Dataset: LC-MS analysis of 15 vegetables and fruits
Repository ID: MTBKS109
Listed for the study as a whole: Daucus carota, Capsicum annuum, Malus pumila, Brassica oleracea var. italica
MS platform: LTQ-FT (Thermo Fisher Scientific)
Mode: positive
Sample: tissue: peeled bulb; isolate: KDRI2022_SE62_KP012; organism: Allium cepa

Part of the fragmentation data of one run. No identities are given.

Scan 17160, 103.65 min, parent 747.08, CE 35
productMz:728.49 h:1000, productMz:686.65 h:842, productMz:729.42 h:613, productMz:746.70 h:575, productMz:580.85 h:455, productMz:693.18 h:439, productMz:697.13 h:399, productMz:715.38 h:395, productMz:425.03 h:391, productMz:482.37 h:331, productMz:683.62 h:317, productMz:355.39 h:307, productMz:679.04 h:289, productMz:409.24 h:288, productMz:245.38 h:276, productMz:627.22 h:275, productMz:358.75 h:274, productMz:719.85 h:253, productMz:493.35 h:250, productMz:700.49 h:250, productMz:460.30 h:241, productMz:404.67 h:239

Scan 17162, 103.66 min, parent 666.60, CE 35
productMz:617.40 h:1000, productMz:634.59 h:754, productMz:648.71 h:492, productMz:635.45 h:400, productMz:283.23 h:340, productMz:603.35 h:308, productMz:610.38 h:196, productMz:553.24 h:139, productMz:622.62 h:136, productMz:599.32 h:129, productMz:536.29 h:107, productMz:423.40 h:105, productMz:581.48 h:105, productMz:563.40 h:101, productMz:656.11 h:100, productMz:361.19 h:97, productMz:578.46 h:91, productMz:227.06 h:89, productMz:489.24 h:88, productMz:585.60 h:88, productMz:548.54 h:83, productMz:586.87 h:78

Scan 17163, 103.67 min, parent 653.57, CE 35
productMz:383.29 h:1000, productMz:635.66 h:515, productMz:603.29 h:427, productMz:401.19 h:308, productMz:283.28 h:267, productMz:355.21 h:242, productMz:204.98 h:226, productMz:200.94 h:221, productMz:604.40 h:198, productMz:634.80 h:195, productMz:371.13 h:166, productMz:407.24 h:161, productMz:284.38 h:157, productMz:389.20 h:145, productMz:369.27 h:135, productMz:228.93 h:130, productMz:215.13 h:123, productMz:621.44 h:119, productMz:622.35 h:118, productMz:243.19 h:106, productMz:562.71 h:104, productMz:313.18 h:100

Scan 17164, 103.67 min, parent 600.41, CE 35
productMz:582.43 h:1000, productMz:508.38 h:626, productMz:520.11 h:604, productMz:533.22 h:533, productMz:551.27 h:531, productMz:352.24 h:496, productMz:391.34 h:294, productMz:550.48 h:231, productMz:236.92 h:218, productMz:457.69 h:212, productMz:325.28 h:210, productMz:468.52 h:208, productMz:497.43 h:196, productMz:568.67 h:190, productMz:277.11 h:187, productMz:564.44 h:175, productMz:220.49 h:174, productMz:362.34 h:170, productMz:569.35 h:165, productMz:281.16 h:149, productMz:323.12 h:148, productMz:549.72 h:144

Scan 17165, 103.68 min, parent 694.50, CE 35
productMz:663.28 h:1000, productMz:607.22 h:73, productMz:645.49 h:59

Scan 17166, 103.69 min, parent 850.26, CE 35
productMz:801.35 h:1000, productMz:769.43 h:319, productMz:832.34 h:290, productMz:653.48 h:266, productMz:783.41 h:231, productMz:755.65 h:217, productMz:520.36 h:215, productMz:765.40 h:193, productMz:833.35 h:182, productMz:266.99 h:177, productMz:705.65 h:168, productMz:802.36 h:142, productMz:657.68 h:141, productMz:562.78 h:134, productMz:737.53 h:125, productMz:401.12 h:124, productMz:345.30 h:120, productMz:257.38 h:119, productMz:727.44 h:115, productMz:563.88 h:108, productMz:618.54 h:104, productMz:605.36 h:96

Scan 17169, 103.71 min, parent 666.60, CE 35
productMz:617.42 h:1000, productMz:635.32 h:678, productMz:634.35 h:500, productMz:648.38 h:489, productMz:621.38 h:294, productMz:603.60 h:257, productMz:283.41 h:232, productMz:599.71 h:192, productMz:309.25 h:188, productMz:311.61 h:171, productMz:633.71 h:169, productMz:478.37 h:166, productMz:557.37 h:159, productMz:571.55 h:155, productMz:560.93 h:153, productMz:492.32 h:146, productMz:610.06 h:145, productMz:310.91 h:142, productMz:334.21 h:139, productMz:264.23 h:137, productMz:616.46 h:124, productMz:649.33 h:121

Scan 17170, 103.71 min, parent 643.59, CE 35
productMz:335.40 h:1000, productMz:336.47 h:235, productMz:625.39 h:136, productMz:308.38 h:129, productMz:585.61 h:75, productMz:626.40 h:72, productMz:597.53 h:53, productMz:558.44 h:49, productMz:370.98 h:47, productMz:431.34 h:47, productMz:576.38 h:44, productMz:607.50 h:43, productMz:354.93 h:42, productMz:643.74 h:40

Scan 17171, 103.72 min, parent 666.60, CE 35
productMz:619.26 h:1000, productMz:622.80 h:688, productMz:650.80 h:600, productMz:310.34 h:574, productMz:636.81 h:418, productMz:601.55 h:355, productMz:354.99 h:262, productMz:587.65 h:220, productMz:473.49 h:215, productMz:650.17 h:209, productMz:296.64 h:203, productMz:632.44 h:178, productMz:577.68 h:174, productMz:347.20 h:164, productMz:591.24 h:163, productMz:559.53 h:153, productMz:637.44 h:145, productMz:405.65 h:137, productMz:545.26 h:126, productMz:583.25 h:124, productMz:566.47 h:122, productMz:213.24 h:120

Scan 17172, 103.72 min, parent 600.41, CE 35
productMz:582.37 h:1000, productMz:520.38 h:817, productMz:352.28 h:791, productMz:569.20 h:686, productMz:533.36 h:664, productMz:583.06 h:472, productMz:220.92 h:458, productMz:551.35 h:430, productMz:550.69 h:391, productMz:475.46 h:390, productMz:508.34 h:380, productMz:337.26 h:318, productMz:550.02 h:302, productMz:389.35 h:285, productMz:507.57 h:282, productMz:534.29 h:281, productMz:532.63 h:279, productMz:225.13 h:271, productMz:237.13 h:271, productMz:535.40 h:270, productMz:537.16 h:270, productMz:542.71 h:229

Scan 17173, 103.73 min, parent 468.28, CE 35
productMz:240.19 h:1000, productMz:432.32 h:978, productMz:185.19 h:940, productMz:186.21 h:671, productMz:451.57 h:631, productMz:242.30 h:552, productMz:450.28 h:545, productMz:449.42 h:502, productMz:436.30 h:501, productMz:410.35 h:417, productMz:198.90 h:407, productMz:420.48 h:401, productMz:419.14 h:400, productMz:268.45 h:398, productMz:211.15 h:372, productMz:214.84 h:368, productMz:335.89 h:368, productMz:299.23 h:360, productMz:305.42 h:348, productMz:337.97 h:347, productMz:239.20 h:335, productMz:391.28 h:291

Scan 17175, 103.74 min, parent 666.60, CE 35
productMz:617.34 h:1000, productMz:648.31 h:551, productMz:635.48 h:431, productMz:283.15 h:226, productMz:599.26 h:210, productMz:602.89 h:161, productMz:649.39 h:147, productMz:610.14 h:137, productMz:397.43 h:125, productMz:309.26 h:116, productMz:603.55 h:101, productMz:518.27 h:100, productMz:313.18 h:96, productMz:634.60 h:93, productMz:329.04 h:89, productMz:576.23 h:85, productMz:604.19 h:76, productMz:589.18 h:71, productMz:616.44 h:68, productMz:257.20 h:67, productMz:363.11 h:65, productMz:411.06 h:60
